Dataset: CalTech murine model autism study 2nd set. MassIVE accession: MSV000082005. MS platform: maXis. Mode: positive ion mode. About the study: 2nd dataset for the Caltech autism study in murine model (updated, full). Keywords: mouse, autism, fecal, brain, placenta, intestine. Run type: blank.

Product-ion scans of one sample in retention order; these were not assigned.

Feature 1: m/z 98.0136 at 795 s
peak_mz:74.9400; ab:51
peak_mz:86.0043; ab:38
peak_mz:87.0042; ab:129
peak_mz:88.0052; ab:202
peak_mz:96.0090; ab:242
peak_mz:98.0136; ab:1000

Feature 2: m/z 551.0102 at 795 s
peak_mz:115.9645; ab:330
peak_mz:117.9603; ab:142
peak_mz:119.9569; ab:114
peak_mz:133.9748; ab:130
peak_mz:526.4929; ab:254
peak_mz:527.0009; ab:245
peak_mz:527.9891; ab:238
peak_mz:528.9885; ab:391
peak_mz:536.9971; ab:1000
peak_mz:537.4917; ab:240
peak_mz:537.9857; ab:224
peak_mz:539.5010; ab:149
peak_mz:540.0002; ab:217
peak_mz:548.5167; ab:121

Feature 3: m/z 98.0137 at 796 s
peak_mz:87.0065; ab:105
peak_mz:88.0047; ab:184
peak_mz:90.9450; ab:21
peak_mz:96.0093; ab:174
peak_mz:98.0141; ab:1000

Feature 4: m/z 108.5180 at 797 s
peak_mz:86.0090; ab:38
peak_mz:87.0068; ab:31
peak_mz:96.0098; ab:152
peak_mz:97.0113; ab:115
peak_mz:98.0138; ab:1000
peak_mz:105.0140; ab:37
peak_mz:106.0176; ab:76
peak_mz:106.9944; ab:25

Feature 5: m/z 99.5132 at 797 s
peak_mz:74.9370; ab:46
peak_mz:87.0049; ab:55
peak_mz:88.0058; ab:270
peak_mz:92.9496; ab:42
peak_mz:96.0087; ab:54
peak_mz:97.0103; ab:1000
peak_mz:98.0087; ab:196

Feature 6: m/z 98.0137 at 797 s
peak_mz:74.9394; ab:106
peak_mz:86.0082; ab:106
peak_mz:87.0036; ab:463
peak_mz:88.0062; ab:286
peak_mz:89.0069; ab:103
peak_mz:91.0831; ab:84
peak_mz:92.9362; ab:61
peak_mz:95.9397; ab:80
peak_mz:95.9859; ab:84
peak_mz:96.0092; ab:1000
peak_mz:98.0134; ab:920

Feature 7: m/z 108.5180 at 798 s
peak_mz:82.0160; ab:22
peak_mz:87.0042; ab:100
peak_mz:90.8686; ab:22
peak_mz:95.0107; ab:62
peak_mz:96.0104; ab:112
peak_mz:97.0102; ab:39
peak_mz:98.0142; ab:1000
peak_mz:106.0145; ab:72

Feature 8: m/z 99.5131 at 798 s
peak_mz:79.0002; ab:28
peak_mz:79.9973; ab:41
peak_mz:87.0057; ab:117
peak_mz:88.0042; ab:210
peak_mz:89.0037; ab:62
peak_mz:90.9686; ab:26
peak_mz:92.9486; ab:33
peak_mz:96.0097; ab:176
peak_mz:97.0101; ab:1000
peak_mz:98.0083; ab:271

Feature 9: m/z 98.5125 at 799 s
peak_mz:74.9369; ab:34
peak_mz:77.9984; ab:49
peak_mz:87.0053; ab:542
peak_mz:88.0031; ab:219
peak_mz:88.0856; ab:28
peak_mz:89.0666; ab:24
peak_mz:92.9498; ab:29
peak_mz:95.0107; ab:39
peak_mz:96.0101; ab:615
peak_mz:97.0098; ab:1000

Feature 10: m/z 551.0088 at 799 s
peak_mz:95.0106; ab:214
peak_mz:115.9628; ab:292
peak_mz:133.9709; ab:262
peak_mz:526.9914; ab:1000
peak_mz:527.9959; ab:618
peak_mz:528.4822; ab:190
peak_mz:528.9954; ab:171
peak_mz:536.9944; ab:679
peak_mz:537.5003; ab:535
peak_mz:537.9979; ab:398
peak_mz:538.5017; ab:302
peak_mz:539.4995; ab:195
peak_mz:541.5079; ab:203
peak_mz:545.9612; ab:208

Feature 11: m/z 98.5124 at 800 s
peak_mz:74.9390; ab:58
peak_mz:86.0074; ab:38
peak_mz:87.0048; ab:814
peak_mz:87.0415; ab:29
peak_mz:87.0978; ab:32
peak_mz:88.0050; ab:154
peak_mz:88.0204; ab:80
peak_mz:90.9481; ab:57
peak_mz:92.9504; ab:54
peak_mz:95.0109; ab:75
peak_mz:96.0099; ab:1000
peak_mz:96.1346; ab:33
peak_mz:97.0100; ab:800

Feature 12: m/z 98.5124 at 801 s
peak_mz:77.9996; ab:21
peak_mz:79.0199; ab:23
peak_mz:86.0058; ab:27
peak_mz:87.0048; ab:525
peak_mz:87.0843; ab:21
peak_mz:88.0058; ab:112
peak_mz:88.0214; ab:65
peak_mz:89.0028; ab:22
peak_mz:90.0028; ab:26
peak_mz:95.0109; ab:48
peak_mz:95.0364; ab:20
peak_mz:96.0096; ab:1000
peak_mz:97.0108; ab:393

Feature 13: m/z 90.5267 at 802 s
peak_mz:78.9991; ab:27
peak_mz:79.0205; ab:208
peak_mz:80.0137; ab:23
peak_mz:87.0049; ab:769
peak_mz:87.0399; ab:20
peak_mz:88.0045; ab:145
peak_mz:88.0232; ab:1000
peak_mz:88.0814; ab:24

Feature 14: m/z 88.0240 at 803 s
peak_mz:77.9950; ab:1000
peak_mz:86.0041; ab:971

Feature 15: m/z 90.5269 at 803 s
peak_mz:79.0187; ab:204
peak_mz:87.0047; ab:1000
peak_mz:87.0456; ab:22
peak_mz:88.0240; ab:939
peak_mz:88.1142; ab:22
peak_mz:89.0021; ab:46

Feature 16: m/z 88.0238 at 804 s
peak_mz:74.9402; ab:137
peak_mz:86.0070; ab:1000
peak_mz:86.0537; ab:299

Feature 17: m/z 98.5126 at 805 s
peak_mz:77.9991; ab:21
peak_mz:87.0049; ab:768
peak_mz:88.0042; ab:38
peak_mz:88.0221; ab:21
peak_mz:90.9466; ab:87
peak_mz:95.0125; ab:46
peak_mz:96.0097; ab:1000
peak_mz:97.0101; ab:147

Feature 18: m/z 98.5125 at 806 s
peak_mz:86.0066; ab:37
peak_mz:87.0044; ab:667
peak_mz:88.0243; ab:31
peak_mz:90.9475; ab:54
peak_mz:95.0116; ab:36
peak_mz:96.0097; ab:1000
peak_mz:97.0101; ab:89

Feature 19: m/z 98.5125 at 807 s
peak_mz:77.9990; ab:21
peak_mz:86.0064; ab:54
peak_mz:87.0044; ab:848
peak_mz:88.0036; ab:29
peak_mz:90.9478; ab:40
peak_mz:95.0120; ab:72
peak_mz:96.0097; ab:1000
peak_mz:97.0108; ab:75

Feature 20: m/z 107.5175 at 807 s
peak_mz:77.0013; ab:323
peak_mz:86.0100; ab:410
peak_mz:87.0027; ab:142
peak_mz:88.9060; ab:131
peak_mz:88.9520; ab:93
peak_mz:89.9364; ab:148
peak_mz:90.9491; ab:328
peak_mz:93.0221; ab:93
peak_mz:95.0122; ab:1000
peak_mz:97.9610; ab:164
peak_mz:98.0193; ab:279
peak_mz:98.9458; ab:137
peak_mz:104.0157; ab:470

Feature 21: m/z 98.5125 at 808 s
peak_mz:77.9992; ab:41
peak_mz:87.0048; ab:586
peak_mz:88.0243; ab:25
peak_mz:90.9485; ab:29
peak_mz:95.0124; ab:31
peak_mz:96.0096; ab:1000
peak_mz:97.0104; ab:77

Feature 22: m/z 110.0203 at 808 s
peak_mz:86.0076; ab:56
peak_mz:87.0045; ab:896
peak_mz:90.9485; ab:26
peak_mz:95.0123; ab:62
peak_mz:96.0098; ab:1000
peak_mz:97.0098; ab:47
peak_mz:98.0142; ab:69
peak_mz:99.0134; ab:379
peak_mz:99.9475; ab:21
peak_mz:105.0148; ab:145
peak_mz:106.0153; ab:50
peak_mz:107.0190; ab:22
peak_mz:108.0196; ab:34
peak_mz:110.0201; ab:57

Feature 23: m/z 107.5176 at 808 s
peak_mz:86.0029; ab:1000
peak_mz:88.9371; ab:210
peak_mz:88.9557; ab:380
peak_mz:92.8627; ab:240
peak_mz:95.0116; ab:940
peak_mz:96.0115; ab:350
peak_mz:97.0102; ab:540
peak_mz:97.9534; ab:190
peak_mz:98.0139; ab:210
peak_mz:99.0149; ab:610
peak_mz:100.0262; ab:260
peak_mz:104.0204; ab:720

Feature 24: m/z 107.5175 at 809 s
peak_mz:86.0094; ab:352
peak_mz:87.0063; ab:218
peak_mz:88.9321; ab:75
peak_mz:88.9550; ab:134
peak_mz:89.9470; ab:159
peak_mz:93.0225; ab:222
peak_mz:95.0125; ab:1000
peak_mz:95.1195; ab:134
peak_mz:96.0117; ab:845
peak_mz:97.9947; ab:84
peak_mz:98.0139; ab:155
peak_mz:104.0382; ab:226
peak_mz:105.0222; ab:130
peak_mz:106.0154; ab:109

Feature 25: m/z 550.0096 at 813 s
peak_mz:113.9632; ab:42
peak_mz:115.9591; ab:164
peak_mz:133.9698; ab:215
peak_mz:151.9808; ab:138
peak_mz:152.9796; ab:43
peak_mz:525.9976; ab:64
peak_mz:526.5025; ab:55
peak_mz:526.9268; ab:61
peak_mz:526.9929; ab:1000
peak_mz:527.4961; ab:271
peak_mz:527.9976; ab:41
peak_mz:536.9967; ab:142
peak_mz:537.9867; ab:36
peak_mz:538.4988; ab:111

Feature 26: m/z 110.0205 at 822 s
peak_mz:78.0013; ab:40
peak_mz:86.0075; ab:83
peak_mz:86.9713; ab:24
peak_mz:87.0044; ab:683
peak_mz:90.9502; ab:26
peak_mz:95.0111; ab:27
peak_mz:96.0103; ab:1000
peak_mz:97.0104; ab:111
peak_mz:97.0294; ab:37
peak_mz:98.0153; ab:128
peak_mz:99.0127; ab:524
peak_mz:105.0159; ab:170
peak_mz:106.0150; ab:84
peak_mz:110.0191; ab:100

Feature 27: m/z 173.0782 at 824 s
peak_mz:97.0111; ab:62
peak_mz:125.9591; ab:64
peak_mz:127.0328; ab:73
peak_mz:130.9651; ab:126
peak_mz:131.9314; ab:96
peak_mz:132.0036; ab:130
peak_mz:133.9279; ab:73
peak_mz:148.9763; ab:171
peak_mz:149.9403; ab:275
peak_mz:149.9798; ab:92
peak_mz:150.0148; ab:1000
peak_mz:156.8826; ab:60
peak_mz:167.9512; ab:134
peak_mz:173.0784; ab:477

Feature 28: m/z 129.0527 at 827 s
peak_mz:84.9474; ab:101
peak_mz:90.9472; ab:270
peak_mz:109.0162; ab:157
peak_mz:114.0387; ab:125
peak_mz:114.9744; ab:173
peak_mz:115.0076; ab:121
peak_mz:115.9435; ab:145
peak_mz:115.9724; ab:105
peak_mz:117.0044; ab:222
peak_mz:117.9771; ab:137
peak_mz:118.0114; ab:109
peak_mz:119.9714; ab:89
peak_mz:120.0235; ab:101
peak_mz:129.0535; ab:1000

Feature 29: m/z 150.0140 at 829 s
peak_mz:87.0449; ab:88
peak_mz:89.9414; ab:56
peak_mz:105.0333; ab:97
peak_mz:107.0738; ab:111
peak_mz:110.0226; ab:102
peak_mz:113.9639; ab:181
peak_mz:121.0537; ab:148
peak_mz:121.9632; ab:102
peak_mz:132.9720; ab:107
peak_mz:133.0861; ab:97
peak_mz:134.0617; ab:102
peak_mz:134.0917; ab:148
peak_mz:146.0312; ab:144
peak_mz:150.0136; ab:1000

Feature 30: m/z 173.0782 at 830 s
peak_mz:107.9501; ab:133
peak_mz:108.9487; ab:96
peak_mz:119.9555; ab:130
peak_mz:130.9690; ab:108
peak_mz:131.9344; ab:123
peak_mz:136.9466; ab:74
peak_mz:148.9765; ab:344
peak_mz:149.0145; ab:98
peak_mz:149.9184; ab:79
peak_mz:149.9399; ab:133
peak_mz:150.0142; ab:715
peak_mz:160.9846; ab:98
peak_mz:167.9486; ab:93
peak_mz:173.0775; ab:1000

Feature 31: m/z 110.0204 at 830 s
peak_mz:82.9968; ab:44
peak_mz:86.0067; ab:48
peak_mz:87.0050; ab:784
peak_mz:87.0543; ab:31
peak_mz:90.9457; ab:41
peak_mz:95.0116; ab:110
peak_mz:96.0098; ab:1000
peak_mz:97.0129; ab:47
peak_mz:98.0113; ab:44
peak_mz:99.0141; ab:392
peak_mz:99.9491; ab:45
peak_mz:105.0149; ab:96
peak_mz:108.0178; ab:124
peak_mz:110.0219; ab:98

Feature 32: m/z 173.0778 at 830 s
peak_mz:112.9565; ab:48
peak_mz:118.0713; ab:51
peak_mz:126.0956; ab:41
peak_mz:130.9677; ab:172
peak_mz:131.9500; ab:41
peak_mz:132.0025; ab:169
peak_mz:148.9760; ab:177
peak_mz:149.9412; ab:343
peak_mz:150.0157; ab:1000
peak_mz:150.9736; ab:53
peak_mz:155.1447; ab:41
peak_mz:161.0499; ab:56
peak_mz:167.9493; ab:63
peak_mz:173.0787; ab:403

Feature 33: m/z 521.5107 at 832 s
peak_mz:159.9825; ab:147
peak_mz:379.9396; ab:183
peak_mz:389.8679; ab:147
peak_mz:414.9853; ab:170
peak_mz:433.1100; ab:147
peak_mz:454.9265; ab:134
peak_mz:462.8991; ab:156
peak_mz:470.2639; ab:138
peak_mz:489.7617; ab:152
peak_mz:498.4914; ab:737
peak_mz:507.5027; ab:1000
peak_mz:509.4971; ab:201
peak_mz:518.7972; ab:138
peak_mz:519.0093; ab:254

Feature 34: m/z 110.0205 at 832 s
peak_mz:86.0066; ab:64
peak_mz:87.0050; ab:981
peak_mz:88.0228; ab:27
peak_mz:90.9489; ab:38
peak_mz:91.9522; ab:21
peak_mz:95.0093; ab:47
peak_mz:96.0096; ab:1000
peak_mz:97.0099; ab:36
peak_mz:99.0139; ab:304
peak_mz:101.8761; ab:22
peak_mz:105.0153; ab:220
peak_mz:106.0126; ab:45
peak_mz:108.0183; ab:101
peak_mz:110.0206; ab:65

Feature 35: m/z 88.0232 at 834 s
peak_mz:86.0085; ab:1000

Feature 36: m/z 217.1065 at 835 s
peak_mz:84.9593; ab:164
peak_mz:87.0621; ab:107
peak_mz:123.0515; ab:110
peak_mz:131.9716; ab:130
peak_mz:140.9955; ab:124
peak_mz:148.9546; ab:114
peak_mz:167.9779; ab:107
peak_mz:174.9565; ab:127
peak_mz:175.9770; ab:211
peak_mz:176.9830; ab:167
peak_mz:193.9870; ab:231
peak_mz:194.9878; ab:107
peak_mz:204.8855; ab:107
peak_mz:217.1036; ab:1000

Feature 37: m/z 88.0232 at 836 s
peak_mz:86.0059; ab:1000

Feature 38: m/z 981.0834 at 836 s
peak_mz:365.7894; ab:118
peak_mz:520.1912; ab:122
peak_mz:588.7159; ab:127
peak_mz:662.1748; ab:110
peak_mz:800.1904; ab:110
peak_mz:825.7907; ab:106
peak_mz:847.7501; ab:118
peak_mz:860.6586; ab:110
peak_mz:860.7082; ab:155
peak_mz:906.6134; ab:127
peak_mz:922.0063; ab:1000
peak_mz:923.0139; ab:224
peak_mz:943.9827; ab:167
peak_mz:947.4996; ab:151

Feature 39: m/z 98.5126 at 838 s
peak_mz:87.0050; ab:740
peak_mz:88.0271; ab:21
peak_mz:95.0121; ab:82
peak_mz:96.0101; ab:1000
peak_mz:97.0114; ab:70

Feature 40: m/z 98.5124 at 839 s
peak_mz:86.0065; ab:31
peak_mz:87.0053; ab:561
peak_mz:90.9487; ab:55
peak_mz:96.0095; ab:1000
peak_mz:97.0118; ab:21

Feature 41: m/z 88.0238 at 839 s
peak_mz:86.0055; ab:1000

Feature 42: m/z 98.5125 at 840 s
peak_mz:77.9980; ab:21
peak_mz:86.0071; ab:23
peak_mz:87.0047; ab:784
peak_mz:90.9471; ab:49
peak_mz:95.0124; ab:55
peak_mz:96.0101; ab:1000
peak_mz:97.0078; ab:22

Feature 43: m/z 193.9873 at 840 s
peak_mz:89.9631; ab:216
peak_mz:92.0580; ab:288
peak_mz:117.0962; ab:261
peak_mz:132.9984; ab:270
peak_mz:133.9884; ab:243
peak_mz:135.0461; ab:1000
peak_mz:149.9652; ab:342
peak_mz:156.9621; ab:225
peak_mz:164.9901; ab:297
peak_mz:168.9631; ab:540
peak_mz:169.9489; ab:495
peak_mz:170.9412; ab:333
peak_mz:170.9710; ab:648
peak_mz:171.9925; ab:261

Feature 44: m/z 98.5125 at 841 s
peak_mz:78.0021; ab:38
peak_mz:86.9029; ab:24
peak_mz:87.0044; ab:710
peak_mz:90.9483; ab:49
peak_mz:95.0117; ab:83
peak_mz:95.9297; ab:24
peak_mz:96.0096; ab:1000
peak_mz:97.0108; ab:59

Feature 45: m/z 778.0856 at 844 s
peak_mz:348.9601; ab:99
peak_mz:360.7648; ab:109
peak_mz:390.8537; ab:99
peak_mz:420.9919; ab:116
peak_mz:429.9546; ab:145
peak_mz:561.9653; ab:178
peak_mz:693.9140; ab:129
peak_mz:693.9890; ab:1000
peak_mz:694.9955; ab:149
peak_mz:696.0021; ab:99
peak_mz:708.6537; ab:106
peak_mz:719.6432; ab:116
peak_mz:736.0350; ab:610
peak_mz:778.0835; ab:842

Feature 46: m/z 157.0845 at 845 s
peak_mz:111.9687; ab:158
peak_mz:113.0602; ab:84
peak_mz:114.9705; ab:183
peak_mz:115.9593; ab:84
peak_mz:124.9983; ab:158
peak_mz:131.9736; ab:145
peak_mz:132.9797; ab:93
peak_mz:133.9709; ab:103
peak_mz:135.9424; ab:148
peak_mz:139.0506; ab:116
peak_mz:140.0828; ab:119
peak_mz:146.9596; ab:399
peak_mz:149.9832; ab:87
peak_mz:157.0830; ab:1000

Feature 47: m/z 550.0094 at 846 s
peak_mz:115.9595; ab:119
peak_mz:133.9731; ab:80
peak_mz:248.9156; ab:48
peak_mz:250.9142; ab:56
peak_mz:265.9433; ab:47
peak_mz:321.9444; ab:44
peak_mz:482.1775; ab:69
peak_mz:526.0037; ab:70
peak_mz:526.9936; ab:1000
peak_mz:527.4922; ab:219
peak_mz:527.9916; ab:71
peak_mz:536.9910; ab:54
peak_mz:538.4958; ab:78
peak_mz:538.9885; ab:62

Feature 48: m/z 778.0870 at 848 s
peak_mz:228.9081; ab:97
peak_mz:290.8624; ab:132
peak_mz:351.8551; ab:101
peak_mz:521.9715; ab:94
peak_mz:564.7968; ab:132
peak_mz:579.9741; ab:97
peak_mz:693.9869; ab:1000
peak_mz:694.9312; ab:111
peak_mz:694.9838; ab:160
peak_mz:702.2265; ab:118
peak_mz:736.0354; ab:444
peak_mz:737.0363; ab:122
peak_mz:738.0438; ab:125
peak_mz:778.0859; ab:604

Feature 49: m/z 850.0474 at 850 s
peak_mz:245.9432; ab:20
peak_mz:292.9234; ab:23
peak_mz:471.9571; ab:23
peak_mz:563.9936; ab:28
peak_mz:635.9764; ab:26
peak_mz:655.9818; ab:32
peak_mz:675.9833; ab:75
peak_mz:695.9870; ab:24
peak_mz:807.8742; ab:23
peak_mz:808.0001; ab:1000
peak_mz:809.0027; ab:159
peak_mz:810.0037; ab:27
peak_mz:850.0440; ab:520

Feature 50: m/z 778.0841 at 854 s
peak_mz:354.8537; ab:122
peak_mz:409.1999; ab:127
peak_mz:416.2834; ab:136
peak_mz:491.7367; ab:136
peak_mz:541.9729; ab:216
peak_mz:562.9697; ab:136
peak_mz:579.9825; ab:141
peak_mz:632.7349; ab:127
peak_mz:693.9955; ab:1000
peak_mz:694.9370; ab:193
peak_mz:694.9885; ab:512
peak_mz:728.2195; ab:131
peak_mz:736.0480; ab:375
peak_mz:778.0901; ab:751

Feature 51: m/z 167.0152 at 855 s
peak_mz:84.9600; ab:1000
peak_mz:89.0595; ab:76
peak_mz:98.9751; ab:116
peak_mz:102.9717; ab:413
peak_mz:104.9665; ab:104
peak_mz:122.9346; ab:76
peak_mz:125.9882; ab:83
peak_mz:136.1204; ab:80
peak_mz:140.9513; ab:98
peak_mz:143.9979; ab:654
peak_mz:149.0812; ab:159
peak_mz:149.9386; ab:80
peak_mz:150.0956; ab:138
peak_mz:162.0079; ab:587

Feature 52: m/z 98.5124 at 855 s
peak_mz:83.0852; ab:42
peak_mz:86.0078; ab:108
peak_mz:87.0062; ab:680
peak_mz:90.9492; ab:133
peak_mz:95.0088; ab:112
peak_mz:96.0093; ab:1000
peak_mz:96.0374; ab:64
peak_mz:96.8786; ab:35
peak_mz:97.0101; ab:85

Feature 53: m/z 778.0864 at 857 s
peak_mz:230.9265; ab:70
peak_mz:233.9888; ab:93
peak_mz:246.9252; ab:98
peak_mz:359.1475; ab:86
peak_mz:409.9487; ab:112
peak_mz:481.6982; ab:72
peak_mz:561.9866; ab:91
peak_mz:577.0663; ab:75
peak_mz:613.9448; ab:70
peak_mz:693.9890; ab:1000
peak_mz:694.9775; ab:107
peak_mz:735.8968; ab:77
peak_mz:736.0361; ab:266
peak_mz:778.0829; ab:474

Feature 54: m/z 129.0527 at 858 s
peak_mz:74.9846; ab:241
peak_mz:89.9226; ab:90
peak_mz:100.0763; ab:151
peak_mz:102.0886; ab:132
peak_mz:111.9683; ab:146
peak_mz:114.0528; ab:118
peak_mz:114.9689; ab:94
peak_mz:117.0089; ab:141
peak_mz:118.9403; ab:156
peak_mz:125.0013; ab:118
peak_mz:129.0522; ab:1000

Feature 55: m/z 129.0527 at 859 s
peak_mz:75.0446; ab:121
peak_mz:82.0652; ab:96
peak_mz:84.0802; ab:133
peak_mz:86.9647; ab:75
peak_mz:90.9475; ab:183
peak_mz:106.0247; ab:158
peak_mz:108.9585; ab:58
peak_mz:115.9695; ab:125
peak_mz:129.0516; ab:1000

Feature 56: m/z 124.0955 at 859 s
peak_mz:84.9595; ab:168
peak_mz:99.9476; ab:317
peak_mz:105.9385; ab:346
peak_mz:107.0711; ab:1000
peak_mz:113.9596; ab:346
peak_mz:122.0192; ab:148
peak_mz:124.0981; ab:901

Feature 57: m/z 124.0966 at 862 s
peak_mz:82.0245; ab:468
peak_mz:84.0834; ab:553
peak_mz:89.9449; ab:298
peak_mz:90.9460; ab:468
peak_mz:109.0294; ab:489
peak_mz:113.9620; ab:894
peak_mz:116.9708; ab:404
peak_mz:118.9627; ab:596
peak_mz:124.0985; ab:1000

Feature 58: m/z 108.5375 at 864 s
peak_mz:82.9915; ab:248
peak_mz:86.0113; ab:248
peak_mz:87.0022; ab:503
peak_mz:96.0101; ab:1000
peak_mz:99.0032; ab:180
peak_mz:105.0157; ab:242

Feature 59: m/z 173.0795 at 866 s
peak_mz:84.9590; ab:167
peak_mz:99.0046; ab:85
peak_mz:103.9388; ab:85
peak_mz:109.0977; ab:92
peak_mz:111.0805; ab:96
peak_mz:131.9252; ab:78
peak_mz:149.9411; ab:82
peak_mz:150.0133; ab:1000
peak_mz:155.0937; ab:82
peak_mz:155.1388; ab:110
peak_mz:167.9658; ab:206
peak_mz:168.0246; ab:131
peak_mz:170.1249; ab:96
peak_mz:173.0782; ab:809

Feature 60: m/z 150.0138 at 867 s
peak_mz:89.0608; ab:124
peak_mz:90.9044; ab:102
peak_mz:115.9610; ab:105
peak_mz:118.9895; ab:113
peak_mz:131.9718; ab:87
peak_mz:132.0026; ab:156
peak_mz:132.1057; ab:105
peak_mz:140.0287; ab:84
peak_mz:140.9512; ab:138
peak_mz:144.9859; ab:105
peak_mz:145.9954; ab:76
peak_mz:146.0320; ab:76
peak_mz:148.0758; ab:91
peak_mz:150.0137; ab:1000
